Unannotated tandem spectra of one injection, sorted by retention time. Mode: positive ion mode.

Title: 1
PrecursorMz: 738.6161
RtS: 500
masses: [117.0926, 125.0923, 135.1046, 145.1213, 146.1250, 151.1339, 162.9092, 192.1552, 196.9777, 199.1377, 217.1800, 269.7292, 279.1917, 289.2380, 290.2396, 291.2431, 309.6942, 331.2379, 339.2718, 361.2956, 433.3500, 434.3465, 473.8488, 505.4134, 506.4088, 513.3969, 577.4609, 578.4695, 599.4263, 600.4367, 697.5142, 721.5811, 722.5815, 723.5861, 735.4548, 738.6099]
heights: [30, 30, 37, 999, 70, 30, 30, 33, 31, 36, 439, 34, 30, 586, 145, 52, 33, 38, 33, 116, 141, 81, 38, 90, 44, 31, 63, 52, 77, 37, 36, 167, 83, 44, 40, 320]

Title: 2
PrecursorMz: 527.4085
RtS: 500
masses: [103.0717, 111.0751, 133.0850, 155.1095, 177.1113, 191.1780, 221.1400, 283.2639, 289.2398, 339.2797, 388.2662, 392.7411, 493.3860, 494.3849, 508.4266, 509.3864, 510.3671, 518.8885, 519.3879, 519.8874, 520.3877, 521.3652, 521.8704, 524.3608, 524.4623, 524.8602, 524.9193, 524.9848, 525.3676, 525.8600, 527.4033]
heights: [42, 42, 158, 42, 93, 52, 45, 51, 76, 52, 47, 71, 61, 45, 40, 44, 44, 458, 394, 91, 54, 158, 93, 359, 54, 332, 40, 45, 216, 66, 999]

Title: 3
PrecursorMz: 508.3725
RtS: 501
masses: [102.0715, 115.1129, 117.0928, 133.0861, 173.1512, 175.1357, 177.1102, 221.1376, 265.1684, 269.7219, 270.2179, 298.1641, 333.1890, 362.2246, 370.7381, 373.2136, 373.7124, 384.2221, 406.3236, 407.3060, 481.2678, 488.3700, 488.8688, 496.8740, 497.3766, 497.8805, 498.3777, 499.3511, 499.8552, 500.3591, 505.3867, 505.8910, 506.3922, 508.3704]
heights: [58, 103, 67, 146, 130, 65, 129, 74, 65, 96, 65, 79, 79, 82, 65, 124, 81, 77, 55, 67, 77, 58, 91, 770, 515, 259, 72, 443, 321, 130, 999, 568, 276, 740]

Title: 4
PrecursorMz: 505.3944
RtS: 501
masses: [102.0666, 107.0834, 133.0443, 133.0863, 177.1120, 199.1225, 221.1447, 243.1599, 276.1538, 317.7015, 318.2156, 340.7053, 362.2150, 362.7198, 370.7371, 371.2309, 373.2213, 373.7248, 377.2073, 385.3826, 399.8197, 488.3718, 488.8668, 489.3755, 496.8758, 497.3789, 497.8781, 498.3842, 499.3548, 499.8577, 500.3547, 502.4196, 503.3665, 503.4218, 505.3885]
heights: [77, 38, 30, 78, 47, 50, 62, 41, 41, 36, 31, 36, 50, 38, 111, 37, 43, 41, 39, 49, 56, 62, 39, 34, 740, 591, 207, 68, 259, 191, 59, 47, 47, 35, 999]

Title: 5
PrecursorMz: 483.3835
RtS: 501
masses: [89.0605, 102.0710, 133.0856, 171.1168, 208.1451, 210.1175, 254.1514, 261.2454, 288.1792, 333.7830, 341.3413, 351.1921, 351.6876, 351.7178, 377.2254, 399.8216, 422.2467, 435.2120, 444.3611, 455.3188, 467.4698, 474.8620, 475.2392, 475.3643, 475.8643, 477.3427, 477.8391, 478.3413, 480.3384, 481.2130, 481.3657, 483.3771]
heights: [63, 65, 158, 63, 71, 63, 82, 63, 71, 63, 87, 95, 65, 65, 63, 73, 65, 68, 76, 63, 63, 768, 71, 550, 142, 275, 166, 98, 65, 68, 381, 999]

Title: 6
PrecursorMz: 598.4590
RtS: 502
masses: [141.1150, 157.1212, 163.1114, 182.1444, 206.1374, 217.1818, 228.2059, 233.1711, 234.1723, 277.0896, 291.1960, 305.2494, 327.2225, 339.3017, 394.0109, 435.8194, 489.2961, 493.3079, 531.0794, 563.0269, 586.4474, 589.3892, 589.9351, 590.2910, 590.4360, 590.9445, 592.4021, 593.4134, 593.9629, 594.4379, 594.9178, 595.7764, 595.9137, 596.4257, 596.5018, 598.4506]
heights: [79, 220, 59, 87, 65, 59, 62, 59, 59, 59, 79, 68, 56, 65, 62, 68, 90, 59, 65, 82, 68, 59, 312, 65, 239, 59, 68, 84, 73, 76, 59, 68, 107, 98, 200, 999]

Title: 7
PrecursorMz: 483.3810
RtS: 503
masses: [102.0669, 133.0853, 147.0798, 155.0997, 177.0952, 178.1121, 199.1265, 210.1162, 231.2011, 254.1380, 270.2159, 333.7830, 340.2090, 340.7126, 341.3405, 348.7212, 351.1978, 386.3719, 399.2732, 400.3187, 421.2253, 445.7998, 466.4988, 469.3932, 474.8641, 475.3668, 475.8669, 476.8529, 477.3405, 477.8351, 478.3479, 480.3560, 481.2644, 481.3650, 481.5518, 483.3784]
heights: [123, 190, 70, 73, 70, 67, 70, 70, 67, 73, 76, 73, 117, 70, 129, 73, 129, 85, 67, 73, 76, 76, 70, 73, 744, 489, 167, 70, 419, 193, 123, 91, 97, 703, 70, 999]

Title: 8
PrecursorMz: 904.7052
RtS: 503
masses: [109.0747, 113.0619, 116.0816, 123.0417, 133.0842, 141.0735, 149.0733, 177.1119, 184.8834, 203.0991, 219.1228, 221.1375, 254.2173, 261.1265, 290.7228, 315.2328, 341.1789, 353.2257, 357.2390, 367.2107, 371.1477, 388.2702, 482.3762, 514.3660, 635.3827, 636.4042, 650.6620, 668.3582, 774.0241, 887.6699, 888.6703, 889.6864, 901.5595, 901.6047, 902.6254, 904.6924]
heights: [18, 18, 21, 17, 38, 23, 21, 40, 17, 17, 19, 17, 19, 24, 22, 18, 19, 21, 18, 19, 17, 22, 15, 18, 15, 17, 18, 20, 19, 66, 40, 16, 16, 20, 16, 999]

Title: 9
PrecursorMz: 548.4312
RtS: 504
masses: [173.1518, 175.1312, 180.1428, 204.1516, 231.1956, 233.1750, 243.1783, 249.2020, 269.7170, 272.2004, 282.2739, 287.0967, 291.1907, 298.7390, 302.2106, 327.7620, 439.9297, 487.3293, 539.5059, 539.9103, 540.4158, 540.9174, 541.4267, 542.3938, 543.4000, 545.4167, 545.4843, 546.3621, 546.4308, 546.4648, 548.4299]
heights: [286, 93, 79, 70, 177, 213, 76, 70, 140, 90, 143, 79, 76, 140, 79, 191, 70, 84, 84, 620, 533, 289, 104, 236, 222, 81, 84, 104, 79, 93, 999]

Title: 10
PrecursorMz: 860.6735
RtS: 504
masses: [133.0849, 139.0523, 165.0621, 174.0577, 177.0766, 177.1105, 205.1300, 219.1198, 227.2158, 228.1999, 233.1702, 257.1929, 290.2484, 298.7367, 306.1078, 326.1232, 338.2326, 340.2320, 398.2726, 450.0790, 455.2395, 456.2200, 486.2853, 510.9312, 526.4983, 559.3860, 589.5085, 591.3650, 637.5148, 756.4250, 829.1853, 843.6346, 844.6447, 857.5767, 858.6653, 860.6674]
heights: [50, 26, 30, 23, 24, 58, 25, 32, 23, 38, 24, 24, 25, 30, 32, 25, 24, 25, 23, 27, 23, 27, 24, 29, 24, 23, 27, 25, 25, 23, 23, 46, 58, 33, 35, 999]

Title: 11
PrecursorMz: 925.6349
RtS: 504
masses: [229.9206, 232.9148, 247.9333, 250.9092, 299.9292, 319.9338, 321.9302, 339.9369, 341.9280, 342.9125, 431.9446, 432.9286, 433.9433, 451.9556, 453.9512, 545.9548, 563.9666, 565.9623, 566.9592, 677.9775, 678.9781, 789.9862, 790.9946, 792.0001, 922.0063, 923.0157, 924.0182]
heights: [64, 42, 72, 39, 41, 51, 67, 30, 43, 32, 34, 39, 45, 44, 56, 46, 38, 111, 44, 127, 60, 153, 95, 33, 999, 352, 82]

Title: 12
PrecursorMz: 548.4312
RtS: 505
masses: [115.0736, 115.1110, 117.0911, 173.1538, 174.1566, 175.1365, 214.1601, 231.1949, 232.1926, 233.1731, 243.1763, 250.2012, 269.7190, 272.1883, 272.6976, 289.2350, 291.2124, 298.7375, 301.2168, 327.7590, 356.7811, 463.3555, 539.9100, 540.4121, 540.9108, 541.4268, 542.3945, 542.8920, 545.3152, 548.4258]
heights: [42, 184, 77, 155, 48, 45, 98, 123, 40, 51, 52, 46, 113, 69, 65, 53, 43, 135, 47, 68, 60, 53, 611, 509, 121, 41, 214, 157, 47, 999]

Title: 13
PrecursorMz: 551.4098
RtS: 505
masses: [115.1110, 117.0920, 173.1532, 175.1300, 231.1951, 233.1737, 243.1743, 251.1806, 269.7232, 270.2207, 273.1915, 289.2369, 298.7396, 301.2187, 356.7793, 405.3247, 535.4586, 539.9111, 540.4137, 540.9151, 541.4152, 542.3923, 542.8945, 543.3810, 543.4163, 548.4250, 548.9274, 549.4268, 549.5067, 551.4058]
heights: [219, 203, 371, 127, 199, 177, 122, 85, 76, 127, 72, 90, 146, 76, 79, 77, 98, 645, 514, 398, 131, 682, 356, 116, 98, 715, 719, 280, 76, 999]

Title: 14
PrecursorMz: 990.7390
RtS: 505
masses: [139.0761, 171.1401, 173.1521, 182.1067, 228.1307, 230.1682, 231.1919, 239.1984, 243.1381, 249.1988, 307.2463, 359.2746, 395.2628, 479.3523, 492.3322, 522.3823, 604.5187, 646.9345, 661.5137, 701.4946, 716.3694, 760.9921, 901.3184, 949.6685, 986.6550, 987.6632, 988.4993, 990.7260]
heights: [39, 58, 36, 58, 61, 61, 86, 58, 55, 66, 53, 64, 58, 61, 58, 53, 64, 72, 53, 61, 55, 58, 58, 53, 55, 39, 55, 999]

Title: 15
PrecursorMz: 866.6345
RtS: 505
masses: [106.0765, 113.1274, 115.1114, 173.1513, 175.1637, 178.1152, 189.0808, 217.1787, 239.1768, 243.1380, 269.7303, 273.2079, 298.7470, 301.2159, 357.2839, 386.3645, 388.3876, 401.2878, 413.2782, 430.4774, 438.3006, 479.3625, 481.3603, 482.3594, 533.3724, 550.8885, 845.6609, 860.1409, 862.5762, 862.6708, 863.5334, 863.6790, 864.4987, 864.6827, 865.0657, 866.6240]
heights: [48, 66, 53, 53, 58, 63, 50, 48, 56, 48, 73, 56, 56, 53, 66, 58, 61, 101, 71, 56, 53, 53, 146, 73, 56, 50, 63, 73, 91, 310, 91, 187, 58, 63, 53, 999]

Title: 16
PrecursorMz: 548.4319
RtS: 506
masses: [115.1118, 117.0916, 173.1534, 174.1570, 175.1325, 214.1556, 231.1949, 233.1747, 241.1994, 243.1731, 269.7193, 270.2216, 272.1947, 289.2362, 291.2176, 298.7390, 299.2422, 299.7386, 301.2184, 327.7608, 330.2366, 347.2784, 356.7834, 359.2567, 405.3239, 480.3831, 539.9130, 540.4149, 540.9184, 541.4160, 542.3895, 542.8920, 543.3918, 548.4269]
heights: [189, 135, 285, 29, 71, 34, 147, 51, 57, 49, 133, 65, 63, 29, 38, 127, 33, 38, 47, 58, 44, 47, 40, 38, 35, 40, 853, 613, 174, 135, 273, 124, 66, 999]

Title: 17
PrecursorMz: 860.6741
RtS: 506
masses: [109.1039, 111.1212, 117.0906, 118.0888, 133.0844, 139.0923, 166.1317, 167.0426, 217.1174, 221.1407, 241.1983, 261.7084, 269.7154, 292.1144, 298.7438, 368.2654, 393.2971, 402.2026, 406.8370, 441.2863, 473.3239, 529.3491, 622.4534, 641.9536, 694.1687, 709.4902, 773.5930, 812.8705, 831.8099, 843.6476, 844.6489, 845.5245, 848.8056, 857.8365, 858.6454, 860.6674]
heights: [43, 40, 76, 42, 38, 42, 38, 36, 42, 40, 49, 43, 36, 38, 38, 38, 42, 54, 40, 36, 40, 47, 38, 36, 40, 42, 45, 42, 36, 116, 110, 38, 47, 56, 60, 999]

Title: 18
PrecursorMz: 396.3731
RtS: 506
masses: [105.0699, 107.0872, 109.1039, 115.0522, 117.0699, 119.0852, 128.0718, 129.0692, 131.0865, 134.1082, 143.0832, 145.0997, 147.1184, 149.0272, 159.1201, 161.1332, 173.1313, 188.1515, 199.1492, 201.1651, 213.1649, 217.2229, 219.2023, 221.2243, 241.1933, 242.1998, 255.2093, 275.2721, 276.2629, 289.2897, 302.3006, 313.2856, 377.3273, 393.2981, 394.3014, 396.3708]
heights: [243, 346, 154, 243, 160, 237, 154, 262, 301, 211, 211, 500, 275, 186, 608, 282, 231, 224, 186, 173, 442, 166, 154, 154, 192, 237, 192, 243, 359, 166, 154, 224, 198, 480, 755, 999]

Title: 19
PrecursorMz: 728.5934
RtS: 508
masses: [99.0803, 112.0852, 117.0905, 121.0978, 127.1106, 133.0822, 151.0778, 175.1322, 177.1106, 219.1198, 221.1417, 231.1859, 243.1443, 267.1201, 270.1865, 283.1639, 297.3227, 313.7520, 330.2292, 336.8629, 337.1006, 340.2394, 341.3464, 385.3707, 459.3043, 558.0186, 579.4917, 600.3224, 641.4064, 711.5612, 712.5586, 713.5647, 725.3856, 726.0215, 726.1676, 728.5863]
heights: [21, 23, 22, 24, 23, 54, 21, 33, 33, 24, 47, 26, 25, 23, 21, 21, 28, 22, 23, 21, 52, 24, 55, 47, 35, 24, 42, 23, 24, 224, 92, 39, 23, 32, 22, 999]

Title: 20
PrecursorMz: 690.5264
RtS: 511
masses: [109.1018, 134.0852, 135.0885, 143.1094, 165.0725, 184.2164, 188.0190, 188.1090, 208.1252, 216.1635, 229.1561, 236.1489, 242.1936, 255.2373, 257.1708, 265.1677, 291.7103, 305.7082, 311.2022, 343.3676, 376.2441, 397.2618, 411.2885, 510.2937, 548.4520, 573.1918, 639.3772, 654.4918, 655.5146, 669.5335, 686.5592, 687.5667, 688.5771, 688.6365, 688.9972, 690.5197]
heights: [40, 36, 36, 42, 36, 36, 40, 38, 40, 46, 46, 40, 42, 40, 36, 51, 38, 40, 38, 49, 53, 36, 44, 38, 36, 38, 38, 38, 36, 97, 77, 193, 49, 47, 38, 999]

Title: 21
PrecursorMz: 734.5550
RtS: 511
masses: [108.9855, 141.0571, 141.1118, 153.0023, 199.0228, 218.1029, 223.1021, 243.1754, 244.1313, 279.1658, 298.9088, 320.7388, 346.2657, 373.2267, 380.2655, 382.7313, 407.2182, 457.3591, 461.4073, 509.3734, 563.4708, 595.7282, 606.2706, 616.1650, 645.9445, 660.4767, 670.5396, 681.5035, 690.5121, 714.5742, 731.6269, 731.9550, 732.0303, 732.5438, 732.6200, 734.5456]
heights: [132, 145, 132, 138, 125, 125, 125, 132, 151, 151, 125, 164, 125, 138, 125, 132, 171, 132, 132, 132, 151, 171, 125, 132, 132, 125, 125, 132, 132, 204, 191, 132, 132, 184, 118, 999]

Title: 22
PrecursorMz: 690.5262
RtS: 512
masses: [97.1053, 109.0229, 123.0815, 143.1093, 178.1185, 179.1090, 185.1160, 218.1439, 233.1725, 258.2271, 269.1745, 301.1575, 318.8969, 333.1876, 391.1983, 401.0152, 419.3104, 430.1807, 434.3432, 489.2890, 521.3425, 553.3742, 570.2394, 586.8231, 598.6140, 613.5273, 669.5420, 670.5458, 671.5385, 686.5668, 687.0004, 687.5576, 687.9730, 688.5717, 688.9716, 690.5217]
heights: [41, 45, 39, 39, 49, 43, 41, 51, 90, 43, 45, 49, 41, 41, 45, 45, 43, 39, 39, 43, 45, 47, 41, 41, 41, 47, 78, 53, 58, 101, 43, 142, 47, 60, 41, 999]

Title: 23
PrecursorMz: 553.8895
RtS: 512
masses: [115.1110, 173.1526, 174.1564, 214.1551, 231.1931, 233.1724, 243.1748, 272.6985, 301.2176, 330.2303, 387.2684, 445.3181, 542.3928, 542.8928, 543.3951, 550.3978, 550.9056, 551.4062, 551.9084, 553.8819]
heights: [97, 214, 34, 127, 91, 40, 116, 39, 72, 50, 45, 31, 227, 238, 152, 36, 890, 999, 499, 600]

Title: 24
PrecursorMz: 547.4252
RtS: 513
masses: [101.0964, 115.1112, 117.0922, 173.1538, 175.1318, 231.1943, 233.1738, 269.7192, 270.2184, 289.2374, 291.2165, 298.7410, 299.2419, 327.7614, 328.2573, 347.2765, 427.3184, 429.2756, 481.3701, 483.3502, 539.9130, 540.4153, 540.5135, 540.9194, 541.4225, 541.9056, 542.3896, 542.8919, 545.3724, 545.4149]
heights: [49, 205, 137, 455, 122, 200, 181, 100, 78, 112, 84, 215, 69, 87, 57, 49, 56, 60, 50, 53, 999, 611, 47, 363, 88, 54, 194, 127, 63, 60]

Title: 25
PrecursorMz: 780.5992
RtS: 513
masses: [115.1098, 116.0773, 117.0927, 118.0930, 125.0946, 147.1136, 173.1537, 175.1330, 185.1349, 198.0843, 231.1955, 233.1792, 234.1840, 243.1722, 264.1940, 273.2080, 281.2585, 297.2850, 303.1896, 337.0946, 350.2130, 365.1548, 395.2946, 414.9575, 427.2949, 465.3546, 466.3142, 489.3549, 497.3511, 497.3965, 525.3814, 686.0262, 772.0893, 774.5553, 778.5635, 780.5914]
heights: [183, 82, 115, 111, 69, 82, 187, 102, 82, 69, 118, 85, 88, 88, 66, 85, 66, 82, 72, 92, 69, 75, 69, 72, 69, 69, 72, 79, 82, 72, 69, 72, 115, 75, 75, 999]

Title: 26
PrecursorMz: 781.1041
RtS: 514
masses: [109.1029, 115.1120, 117.0911, 145.1213, 173.1528, 175.1355, 206.1593, 208.1423, 213.1631, 231.1954, 233.1770, 241.2014, 248.1988, 290.2248, 337.1011, 365.1381, 423.8334, 465.3640, 541.4124, 563.3789, 622.9296, 667.5157, 691.4370, 691.8762, 725.0914, 733.2463, 766.5531, 772.0682, 774.5776, 774.8266, 777.6074, 778.5151, 778.5767, 779.4196, 781.0980]
heights: [52, 156, 118, 57, 265, 72, 63, 54, 68, 91, 68, 70, 61, 79, 50, 52, 50, 79, 59, 77, 52, 59, 68, 54, 50, 52, 50, 54, 48, 48, 61, 68, 72, 54, 999]

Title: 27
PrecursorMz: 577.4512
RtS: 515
masses: [100.0862, 111.0794, 115.1101, 117.0933, 173.1540, 175.1334, 214.1542, 231.1939, 233.1740, 246.1609, 252.1896, 261.2070, 269.7262, 270.2198, 298.7436, 299.7413, 331.0428, 349.2614, 356.7909, 431.2620, 505.3208, 511.4217, 521.4155, 564.2971, 568.9337, 569.4339, 569.9304, 570.4286, 571.4037, 571.9101, 574.4112, 574.8679, 575.4241, 575.5342, 577.4457]
heights: [45, 51, 68, 60, 90, 64, 43, 49, 75, 51, 45, 62, 75, 53, 85, 47, 53, 43, 49, 49, 49, 43, 57, 47, 337, 170, 145, 72, 134, 134, 106, 45, 126, 55, 999]

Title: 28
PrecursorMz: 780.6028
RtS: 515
masses: [95.0456, 111.0396, 115.1112, 116.0828, 117.0903, 118.0910, 159.1386, 173.1544, 174.1575, 175.1317, 224.1338, 231.2001, 336.7464, 337.1008, 337.3596, 343.7472, 350.2579, 369.2606, 379.2505, 414.2614, 419.2781, 445.3217, 465.3502, 469.3333, 475.0576, 645.5151, 665.7963, 675.4809, 772.5717, 772.7198, 773.0852, 777.5042, 780.5948]
heights: [56, 46, 79, 83, 135, 58, 79, 154, 54, 48, 48, 102, 48, 123, 54, 54, 46, 60, 46, 48, 52, 54, 73, 48, 48, 48, 60, 62, 67, 48, 96, 87, 999]

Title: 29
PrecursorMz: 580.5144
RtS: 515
masses: [115.1142, 117.0912, 119.0847, 133.0888, 159.1370, 169.0995, 173.1531, 174.1534, 177.1098, 185.1337, 214.1584, 231.1980, 232.1896, 233.1709, 243.1738, 270.2120, 272.7094, 289.2389, 291.2171, 301.2148, 301.7134, 313.1926, 328.1985, 330.2367, 347.2781, 348.2758, 367.2628, 429.2697, 535.4588, 536.4653, 571.9150, 577.4742, 577.9453, 578.4703, 580.5099]
heights: [151, 358, 132, 124, 185, 106, 663, 136, 128, 177, 222, 358, 241, 211, 170, 200, 113, 121, 117, 136, 102, 155, 102, 132, 113, 147, 121, 109, 136, 136, 121, 132, 181, 132, 999]

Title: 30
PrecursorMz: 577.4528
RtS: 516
masses: [115.1097, 117.0903, 149.1292, 173.1523, 214.1522, 231.1964, 233.1714, 241.1942, 269.7207, 272.1972, 298.7383, 308.2387, 327.7579, 347.2746, 349.2669, 405.3162, 482.3762, 568.9329, 569.4368, 569.9354, 570.4371, 571.4122, 572.4099, 574.4108, 575.4052, 575.4407, 577.4468]
heights: [58, 58, 28, 113, 67, 49, 56, 30, 91, 36, 62, 28, 85, 27, 31, 65, 31, 450, 243, 142, 56, 102, 35, 30, 80, 45, 999]

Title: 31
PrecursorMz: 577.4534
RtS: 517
masses: [115.1120, 117.0905, 157.1217, 173.1536, 174.1550, 175.1336, 214.1550, 231.1947, 232.1979, 233.1766, 243.1777, 269.7186, 270.2161, 272.1959, 289.2375, 298.7388, 299.2414, 301.2164, 327.7628, 330.2382, 347.2770, 385.8044, 568.9337, 569.4346, 569.9366, 570.4378, 571.4105, 571.9092, 572.4164, 575.4237, 577.4470]
heights: [94, 51, 22, 138, 27, 35, 27, 72, 18, 46, 29, 80, 19, 27, 24, 51, 30, 17, 43, 18, 34, 24, 510, 269, 123, 30, 82, 64, 26, 40, 999]

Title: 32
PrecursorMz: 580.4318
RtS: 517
masses: [115.1115, 117.0925, 173.1530, 174.1562, 175.1325, 214.1531, 231.1947, 233.1743, 243.1754, 250.1996, 269.7191, 272.1954, 272.7086, 289.2370, 290.2367, 298.7402, 301.2154, 327.7582, 328.2631, 330.2381, 347.2782, 387.2661, 487.3242, 568.9313, 569.4334, 569.9380, 570.4368, 571.4117, 571.9124, 572.4166, 577.4478, 577.9483, 578.4517, 580.4269]
heights: [135, 151, 249, 57, 67, 49, 138, 101, 64, 40, 165, 61, 38, 70, 46, 47, 51, 51, 47, 50, 41, 52, 41, 360, 421, 276, 108, 217, 205, 90, 692, 838, 475, 999]

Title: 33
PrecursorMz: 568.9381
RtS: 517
masses: [115.1106, 117.0917, 133.1001, 157.1225, 173.1527, 174.1582, 175.1308, 212.1820, 214.1577, 231.1955, 232.1967, 233.1763, 234.1756, 241.1992, 243.1760, 269.7210, 270.7239, 272.1980, 281.2477, 289.2364, 291.2177, 298.7408, 301.2158, 327.7612, 330.2409, 347.2779, 349.2539, 356.7728, 357.2847, 386.3002, 405.3193, 474.3423, 482.3732, 503.3824, 555.4939, 568.9348]
heights: [404, 117, 80, 78, 685, 123, 169, 80, 184, 491, 138, 246, 93, 112, 166, 396, 104, 166, 95, 112, 244, 530, 128, 260, 112, 121, 84, 141, 177, 125, 145, 115, 76, 76, 104, 999]

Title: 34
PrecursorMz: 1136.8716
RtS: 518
masses: [115.1133, 117.0908, 173.1520, 175.1400, 205.9509, 218.0880, 289.2400, 291.2213, 405.3353, 451.1594, 469.3841, 524.8116, 553.2897, 825.6624, 829.5345, 947.6990, 1119.8447, 1120.8131, 1125.7161, 1131.7567, 1132.7936, 1134.7684, 1136.8552]
heights: [27, 21, 21, 24, 19, 22, 31, 20, 25, 23, 13, 20, 22, 19, 20, 19, 24, 16, 13, 19, 22, 21, 999]

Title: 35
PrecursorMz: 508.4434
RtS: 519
masses: [113.1359, 119.0802, 133.0821, 134.1035, 144.0765, 151.1119, 169.1950, 177.1136, 178.1164, 183.2084, 204.1459, 221.1396, 225.1437, 236.2434, 239.1468, 245.2257, 262.2552, 265.1609, 265.2711, 270.8142, 285.1428, 313.3049, 314.3184, 323.2215, 332.8101, 341.3365, 437.1401, 446.2363, 459.4159, 491.4279, 491.5605, 492.4325, 493.4323, 505.3805, 506.3173, 506.3775]
heights: [84, 69, 142, 84, 84, 87, 80, 135, 69, 69, 69, 69, 84, 109, 303, 69, 73, 80, 77, 91, 73, 157, 87, 69, 69, 73, 73, 73, 142, 999, 84, 251, 98, 153, 77, 117]

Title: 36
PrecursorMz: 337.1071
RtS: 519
masses: [125.1346, 156.1313, 198.1933, 200.8556, 203.0707, 217.0352, 238.1479, 276.1339, 285.0455, 293.1345, 294.1941, 335.1390, 337.1049]
heights: [84, 72, 103, 72, 103, 72, 84, 72, 92, 72, 103, 76, 999]

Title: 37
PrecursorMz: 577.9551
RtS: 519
masses: [115.1115, 117.0910, 173.1536, 174.1575, 175.1328, 214.1546, 231.1956, 233.1747, 243.1762, 269.7195, 270.2213, 272.1959, 289.2373, 291.2163, 298.7415, 299.2441, 301.2167, 327.7618, 330.2399, 356.7837, 463.3629, 568.9343, 569.4362, 569.9366, 570.4376, 571.4117, 571.9138, 572.4131, 577.9493]
heights: [149, 112, 249, 31, 33, 30, 82, 58, 37, 106, 29, 43, 29, 25, 88, 29, 26, 48, 23, 33, 24, 700, 382, 184, 56, 205, 121, 25, 999]

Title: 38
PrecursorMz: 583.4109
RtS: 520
masses: [115.1120, 173.1532, 185.1360, 214.1547, 231.1956, 243.1752, 272.1994, 272.6987, 289.2347, 301.2205, 301.7193, 330.2357, 571.4115, 571.9124, 572.4176, 572.9122, 579.9263, 580.4272, 580.9294, 581.4309, 583.4058]
heights: [77, 170, 44, 101, 77, 99, 53, 38, 46, 56, 30, 38, 124, 168, 113, 35, 633, 999, 763, 307, 452]

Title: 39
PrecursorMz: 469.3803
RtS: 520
masses: [106.0336, 107.9659, 125.9388, 133.0925, 162.8957, 165.1236, 271.2629, 299.3042, 301.0507, 311.2744, 375.3654, 403.3239, 450.4383, 451.3559, 466.3732, 467.3489, 469.3858]
heights: [79, 98, 75, 79, 79, 79, 87, 126, 90, 75, 94, 75, 59, 83, 63, 110, 999]

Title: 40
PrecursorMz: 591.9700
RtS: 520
masses: [115.1147, 149.0224, 173.1489, 174.1565, 175.1349, 217.0706, 221.1465, 227.2070, 231.1882, 251.1739, 257.1804, 289.2348, 298.7403, 306.1186, 309.7014, 380.3042, 507.0876, 544.2735, 569.4258, 570.4153, 579.9009, 580.4062, 580.8972, 582.9536, 588.4146, 588.9062, 589.4152, 589.9057, 590.3273, 590.3890, 591.9658]
heights: [99, 74, 69, 140, 64, 61, 64, 61, 107, 91, 66, 84, 69, 64, 61, 74, 58, 74, 58, 64, 74, 86, 94, 287, 206, 142, 313, 61, 61, 493, 999]

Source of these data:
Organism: Homo sapiens
Acquired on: maXis
Material: skin swab
Title: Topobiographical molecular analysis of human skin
